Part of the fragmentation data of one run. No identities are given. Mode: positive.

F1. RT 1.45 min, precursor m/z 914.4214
mz|Relative intensity
230.113|1000
297.155|497
301.151|679
325.150|562
343.161|402
396.188|494
439.193|223
497.199|306
515.208|190
568.235|416
569.255|172
586.246|503
586.284|205
596.267|186
640.294|197
657.320|268
667.305|564
685.316|422

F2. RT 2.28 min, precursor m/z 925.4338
mz|Relative intensity
227.103|16
283.140|18
284.124|20
377.146|18
397.183|18
414.235|15
415.194|23
440.225|22
489.234|17
495.181|24
512.209|157
513.212|23
592.237|24
604.299|20
794.343|20
795.326|30
812.352|110
925.436|1000

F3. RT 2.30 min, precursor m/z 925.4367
mz|Relative intensity
129.102|21
377.145|20
397.183|18
415.194|18
440.225|29
495.184|19
512.210|148
513.213|19
530.221|102
592.237|22
596.341|20
679.428|17
795.331|19
810.470|20
812.352|97
813.357|27
865.415|18
925.437|1000

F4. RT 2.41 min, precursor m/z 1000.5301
mz|Relative intensity
129.102|299
227.102|580
230.113|304
239.150|191
240.134|229
303.202|476
310.140|327
328.150|415
345.177|163
358.209|193
438.198|302
456.209|733
532.308|251
584.304|766
740.392|161
758.404|1000
759.406|238
1000.530|991

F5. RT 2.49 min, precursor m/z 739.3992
mz|Relative intensity
183.149|113
211.144|151
213.087|134
228.134|151
229.118|104
230.113|94
244.093|92
246.144|172
282.181|96
341.145|449
426.234|100
441.196|92
458.224|1000
459.228|132
494.261|142
529.261|167
626.314|196
739.398|602

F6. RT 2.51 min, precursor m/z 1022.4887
mz|Relative intensity
129.102|10
283.140|19
397.184|21
415.193|16
440.226|13
495.182|11
512.210|139
663.274|12
782.420|12
794.345|21
879.430|28
890.403|16
907.424|28
908.428|10
925.437|66
926.439|11
1004.481|13
1022.489|1000

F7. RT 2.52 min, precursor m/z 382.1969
mz|Relative intensity
120.081|6
151.086|7
175.119|6
207.149|51
235.144|173
236.147|13
253.154|44
382.197|1000

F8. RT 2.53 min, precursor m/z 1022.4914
mz|Relative intensity
116.071|16
230.114|13
283.140|25
355.163|18
397.183|18
415.194|26
440.224|22
494.261|12
495.184|13
512.209|143
782.411|13
794.340|24
795.336|17
879.431|26
907.427|29
925.436|61
926.438|14
1022.489|1000

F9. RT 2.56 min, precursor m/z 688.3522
mz|Relative intensity
143.118|140
171.113|204
187.108|223
215.103|341
244.129|94
286.140|1000
314.171|100
340.186|62
357.177|268
357.212|218
385.208|159
411.224|70
428.250|87
429.197|82
440.214|59
456.245|74
500.235|78
539.282|106

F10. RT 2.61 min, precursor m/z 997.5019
mz|Relative intensity
155.081|111
226.119|124
266.125|161
280.166|135
314.171|359
341.146|298
346.150|153
363.178|198
379.197|144
446.214|108
472.240|1000
474.209|847
475.212|130
571.262|190
656.352|268
684.346|798
685.346|150
997.510|184

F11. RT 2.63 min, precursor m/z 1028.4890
mz|Relative intensity
129.102|354
186.124|348
187.071|161
244.093|244
268.129|143
297.156|101
325.150|211
426.198|86
454.193|203
511.214|164
518.282|94
575.303|225
621.299|127
750.341|239
768.352|411
897.394|302
1010.479|112
1028.489|1000

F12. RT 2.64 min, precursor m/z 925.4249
mz|Relative intensity
155.081|57
186.087|46
225.123|67
240.098|137
257.160|43
258.108|93
285.155|38
288.119|350
298.103|143
315.130|129
354.165|97
371.192|45
464.214|48
482.225|170
521.234|49
522.219|60
539.246|1000
540.249|146

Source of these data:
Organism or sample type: Streptomyces sp.
Mass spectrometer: Q Exactive
Material: culture extract
Medium: ISP-2 agar
Method: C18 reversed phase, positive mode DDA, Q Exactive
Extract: methanol
Time: 14 days
Title: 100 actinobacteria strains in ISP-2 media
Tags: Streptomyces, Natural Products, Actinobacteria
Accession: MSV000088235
